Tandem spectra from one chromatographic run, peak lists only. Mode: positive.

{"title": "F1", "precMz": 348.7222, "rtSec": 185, "MZ": [89.0604, 102.0672, 109.0255, 131.0699, 133.0868, 144.0750, 155.0972, 168.1048, 177.1136, 188.0985, 221.1357, 243.1458, 267.1762, 283.1701, 310.1082, 327.2055, 331.2165, 340.2062], "abundance": [70, 6, 5, 9, 100, 8, 11, 7, 36, 8, 15, 10, 7, 15, 5, 7, 5, 9]}

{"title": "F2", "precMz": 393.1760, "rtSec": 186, "MZ": [132.0800, 167.0681, 189.0435, 207.0569, 219.0889, 225.0737, 233.0669, 251.0791, 277.0980, 278.0986, 326.1442, 348.1635, 359.1875, 359.6882, 370.1740, 370.6756, 371.1823, 372.1705], "abundance": [6, 6, 35, 9, 11, 8, 19, 25, 11, 6, 15, 10, 15, 20, 100, 25, 11, 7]}

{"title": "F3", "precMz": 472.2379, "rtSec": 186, "MZ": [133.0804, 160.0584, 173.0771, 217.1068, 239.1483, 259.1133, 261.1264, 283.1810, 305.1612, 322.1234, 349.1788, 361.1849, 361.6800, 393.2060, 469.2241, 469.7332, 470.2465, 472.2426], "abundance": [5, 5, 16, 16, 7, 7, 11, 13, 22, 5, 9, 5, 7, 8, 15, 15, 7, 100]}

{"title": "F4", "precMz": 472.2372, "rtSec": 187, "MZ": [89.0614, 153.0558, 177.1107, 195.1227, 217.1026, 239.1475, 241.1069, 261.1307, 303.1328, 306.1594, 347.1775, 349.1808, 391.1934, 435.2229, 469.2280, 469.7419, 470.2289, 472.2390], "abundance": [7, 8, 10, 9, 14, 7, 11, 10, 7, 10, 7, 13, 8, 9, 19, 21, 21, 100]}

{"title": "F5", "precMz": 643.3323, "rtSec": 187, "MZ": [148.0517, 160.0538, 177.1131, 182.0518, 215.0936, 240.1627, 259.1131, 303.1426, 391.1891, 503.1948, 515.2827, 520.0229, 625.3219, 626.3271, 641.1157, 641.3163, 641.8204, 643.3344], "abundance": [2, 2, 2, 2, 1, 2, 3, 2, 3, 1, 2, 2, 5, 4, 2, 8, 9, 100]}

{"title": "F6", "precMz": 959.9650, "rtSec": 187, "MZ": [109.0282, 343.0119, 347.1726, 384.9692, 395.2015, 435.2222, 499.2060, 567.3091, 617.1670, 644.0041, 649.2614, 777.9568, 838.3488, 843.4878, 846.2006, 885.0413, 957.9755, 959.9745], "abundance": [32, 23, 25, 22, 25, 48, 33, 32, 24, 27, 23, 24, 43, 26, 29, 24, 27, 100]}

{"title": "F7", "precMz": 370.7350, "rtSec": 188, "MZ": [89.0599, 102.0666, 133.0859, 134.0917, 155.1009, 166.0894, 177.1123, 178.1137, 188.1011, 199.1242, 210.1206, 221.1380, 254.1407, 265.1624, 283.1760, 327.1984, 362.2217, 362.7200], "abundance": [98, 5, 100, 8, 16, 7, 49, 4, 6, 5, 6, 13, 7, 6, 11, 5, 21, 5]}

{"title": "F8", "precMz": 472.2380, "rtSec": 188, "MZ": [151.0933, 163.0778, 171.0581, 239.1517, 241.1074, 261.1276, 283.1774, 305.1523, 307.3461, 329.7482, 349.1774, 388.1580, 395.8009, 415.2503, 469.2238, 469.7227, 470.2338, 472.2382], "abundance": [9, 7, 7, 9, 7, 11, 10, 11, 6, 7, 20, 7, 7, 7, 22, 15, 11, 100]}

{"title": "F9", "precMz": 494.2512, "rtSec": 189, "MZ": [123.0484, 133.0840, 195.1139, 204.0854, 277.1335, 285.1332, 305.1527, 339.1740, 349.1843, 361.6793, 383.2066, 394.2032, 419.1375, 457.2563, 491.2383, 491.7361, 492.2419, 494.2535], "abundance": [7, 9, 6, 7, 7, 7, 10, 8, 27, 8, 6, 6, 6, 6, 22, 15, 9, 100]}

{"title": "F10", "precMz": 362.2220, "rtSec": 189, "MZ": [81.0680, 87.0434, 89.0607, 90.0658, 102.0659, 131.0709, 133.0860, 136.1054, 146.0956, 177.1123, 178.1160, 195.1254, 196.1302, 221.1377, 239.1499, 283.1727, 284.1750, 327.1978], "abundance": [2, 5, 50, 4, 2, 5, 100, 2, 4, 35, 4, 4, 2, 10, 4, 7, 3, 4]}

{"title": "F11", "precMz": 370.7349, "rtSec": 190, "MZ": [89.0598, 108.0709, 131.0668, 133.0870, 134.0912, 166.0922, 177.1115, 188.1009, 196.1425, 221.1386, 222.1370, 239.1522, 243.1532, 265.1630, 283.1772, 318.1940, 327.2001, 362.7306], "abundance": [43, 5, 6, 100, 7, 6, 59, 9, 5, 19, 9, 8, 8, 5, 12, 5, 6, 6]}

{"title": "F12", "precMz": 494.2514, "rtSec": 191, "MZ": [153.0545, 173.0879, 217.1072, 241.1111, 261.1375, 275.8547, 285.1329, 305.1560, 349.1934, 393.2113, 420.1432, 437.2353, 459.3979, 479.2478, 491.2540, 491.7450, 492.2499, 494.2535], "abundance": [7, 12, 9, 12, 11, 6, 9, 8, 8, 5, 6, 9, 5, 5, 19, 13, 16, 100]}

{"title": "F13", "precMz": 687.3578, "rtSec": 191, "MZ": [241.1026, 283.1584, 283.1843, 343.0995, 363.1608, 365.1689, 365.9499, 370.0757, 395.2229, 404.0480, 544.0666, 553.1011, 584.8556, 588.3536, 639.0718, 685.3449, 685.8373, 687.3571], "abundance": [3, 2, 2, 4, 2, 2, 2, 3, 2, 2, 2, 2, 2, 3, 2, 9, 9, 100]}

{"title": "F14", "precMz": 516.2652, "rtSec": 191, "MZ": [226.1016, 234.0741, 241.1216, 305.1545, 339.1663, 349.1830, 384.1959, 390.7711, 423.1908, 430.8538, 431.9748, 456.8767, 460.9480, 482.2010, 498.4816, 507.5002, 513.2533, 516.2610], "abundance": [14, 14, 13, 25, 20, 22, 16, 14, 13, 13, 14, 16, 14, 13, 14, 19, 37, 100]}

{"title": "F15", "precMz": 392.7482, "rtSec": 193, "MZ": [89.0601, 102.0675, 133.0862, 144.0767, 166.0903, 177.1121, 188.1040, 195.1233, 199.1252, 210.1150, 221.1387, 239.1526, 243.1513, 265.1647, 283.1730, 327.2057, 384.2322, 384.7364], "abundance": [60, 6, 100, 8, 10, 61, 13, 7, 10, 8, 23, 5, 11, 12, 11, 7, 11, 6]}

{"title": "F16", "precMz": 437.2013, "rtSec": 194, "MZ": [133.0853, 173.0760, 175.0729, 196.0913, 217.1534, 219.1221, 281.1037, 339.2017, 403.0727, 403.2071, 403.7089, 406.2177, 414.2018, 414.7122, 415.2165, 415.7018, 429.9180, 435.2165], "abundance": [27, 18, 17, 17, 18, 18, 21, 17, 18, 46, 29, 20, 100, 27, 27, 27, 19, 20]}

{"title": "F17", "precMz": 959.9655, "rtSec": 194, "MZ": [309.2017, 345.0660, 362.1965, 380.0736, 389.0551, 510.9661, 593.3265, 597.7576, 622.8307, 697.0009, 730.9130, 787.9669, 825.9783, 858.7241, 888.6604, 940.4756, 957.9844, 959.9660], "abundance": [13, 12, 17, 10, 10, 9, 12, 10, 13, 10, 10, 14, 10, 17, 15, 12, 12, 100]}

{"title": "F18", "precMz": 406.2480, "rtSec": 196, "MZ": [80.0540, 87.0452, 89.0596, 90.0618, 102.0683, 131.0708, 133.0868, 134.0913, 155.0993, 177.1121, 178.1160, 195.1227, 199.1275, 221.1391, 239.1448, 265.1672, 283.1728, 327.2046], "abundance": [4, 5, 69, 5, 6, 4, 100, 6, 11, 62, 8, 4, 10, 15, 5, 6, 14, 5]}

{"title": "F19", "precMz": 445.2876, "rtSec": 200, "MZ": [89.0835, 133.1216, 144.1124, 166.1330, 177.1598, 188.1510, 210.1720, 221.1946, 232.1941, 233.1305, 254.2096, 276.2278, 428.3736, 428.8745, 436.8929, 437.3890, 439.3696, 439.8710], "abundance": [52, 100, 10, 24, 49, 11, 16, 19, 13, 13, 10, 19, 25, 15, 21, 11, 76, 27]}

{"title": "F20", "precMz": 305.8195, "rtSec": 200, "MZ": [141.1051, 183.0055, 189.0989, 207.1095, 218.1576, 223.0291, 225.1172, 225.1528, 233.1329, 234.1322, 240.1813, 249.1796, 251.1410, 259.1540, 260.1246, 277.1660, 284.0734, 303.1923], "abundance": [29, 25, 38, 79, 23, 28, 27, 23, 100, 22, 46, 24, 69, 34, 20, 41, 25, 27]}

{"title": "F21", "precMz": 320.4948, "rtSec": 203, "MZ": [89.0570, 139.0522, 174.0711, 175.0701, 189.0369, 196.0847, 207.0578, 218.1081, 233.0686, 233.1994, 235.0711, 240.1085, 256.1284, 262.1294, 277.0975, 283.1809, 303.1393, 315.1658], "abundance": [100, 53, 38, 32, 34, 38, 66, 36, 46, 39, 37, 91, 32, 36, 68, 42, 32, 39]}

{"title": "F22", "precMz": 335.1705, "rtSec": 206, "MZ": [89.0608, 102.0654, 133.0857, 144.0659, 144.0798, 145.0561, 177.1120, 189.0415, 221.1396, 232.1218, 233.0695, 241.1290, 277.1012, 283.1688, 303.1096, 328.6616, 333.0622, 335.1730], "abundance": [11, 14, 25, 5, 6, 5, 15, 8, 10, 7, 6, 5, 9, 12, 7, 7, 100, 26]}

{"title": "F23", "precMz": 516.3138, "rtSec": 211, "MZ": [89.0588, 131.0726, 133.0860, 168.9732, 177.1152, 193.0654, 222.1376, 231.9666, 288.8939, 294.1837, 327.1916, 338.9760, 346.8129, 346.8660, 477.1531, 499.1389, 501.8156, 507.4981], "abundance": [60, 21, 100, 15, 48, 14, 17, 20, 14, 15, 18, 15, 13, 13, 15, 15, 16, 35]}

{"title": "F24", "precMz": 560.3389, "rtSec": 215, "MZ": [87.0421, 89.0595, 133.0884, 155.1012, 161.0644, 161.1200, 166.0914, 175.0974, 175.1312, 177.1117, 217.1067, 276.0460, 283.1809, 305.1170, 371.2281, 442.1789, 506.7705, 511.6670], "abundance": [22, 89, 100, 14, 20, 19, 23, 18, 15, 78, 23, 20, 22, 18, 28, 16, 22, 19]}

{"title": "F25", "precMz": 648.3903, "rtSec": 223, "MZ": [89.0589, 133.0856, 151.0472, 177.1099, 193.1052, 199.1236, 221.1389, 243.1635, 271.1438, 297.0755, 309.1901, 344.0246, 457.1685, 487.7980, 555.1155, 606.7907, 614.5551, 638.3661], "abundance": [100, 88, 34, 99, 24, 27, 28, 24, 26, 23, 31, 25, 23, 24, 34, 27, 25, 28]}

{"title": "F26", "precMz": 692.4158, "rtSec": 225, "MZ": [133.0856, 151.0668, 177.1136, 184.1111, 221.1355, 253.0417, 309.1846, 311.1612, 423.3279, 441.3594, 464.4309, 545.1846, 568.7717, 614.7563, 663.9066, 675.8154, 679.2396, 684.1987], "abundance": [100, 25, 54, 32, 38, 27, 25, 26, 25, 24, 23, 25, 24, 27, 25, 25, 23, 24]}

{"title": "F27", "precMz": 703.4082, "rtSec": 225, "MZ": [89.0594, 124.0809, 133.0843, 177.1104, 181.0453, 229.0351, 254.1457, 283.1686, 343.1106, 353.8429, 382.9767, 405.7681, 445.0260, 503.3070, 509.2443, 600.1527, 700.4195, 701.4158], "abundance": [79, 21, 100, 52, 69, 20, 26, 20, 20, 23, 20, 20, 22, 22, 23, 22, 44, 21]}

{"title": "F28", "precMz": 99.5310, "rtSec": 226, "MZ": [79.0181, 88.0228, 91.0238], "abundance": [56, 100, 25]}

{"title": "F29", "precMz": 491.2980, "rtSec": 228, "MZ": [89.0599, 102.0718, 115.0797, 124.0818, 133.0877, 155.0976, 175.1271, 177.1153, 199.1238, 266.1873, 283.1745, 316.8521, 389.8491, 392.7312, 419.5029, 420.0839, 424.9593, 483.1548], "abundance": [32, 19, 13, 28, 100, 19, 14, 21, 30, 13, 20, 13, 14, 13, 13, 13, 23, 15]}

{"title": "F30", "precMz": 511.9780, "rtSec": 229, "MZ": [89.0589, 124.0771, 133.0864, 146.0880, 155.0957, 177.1129, 199.1216, 210.1123, 221.1379, 239.1487, 265.1638, 283.1741, 309.1913, 327.2075, 437.2378, 498.4924, 507.5081, 511.9738], "abundance": [68, 8, 100, 7, 10, 43, 7, 10, 17, 13, 9, 14, 11, 13, 12, 8, 9, 13]}

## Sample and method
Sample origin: Homo sapiens
MS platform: maXis
Study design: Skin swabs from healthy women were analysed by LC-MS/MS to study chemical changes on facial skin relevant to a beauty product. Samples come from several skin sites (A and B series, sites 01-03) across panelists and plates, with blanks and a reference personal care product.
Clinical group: healthy
Extract: ethanol-water 1:1
Material: facial skin swab
Method: C18 reverse phase, ESI positive, maXis
Study: Shiseido skin samples
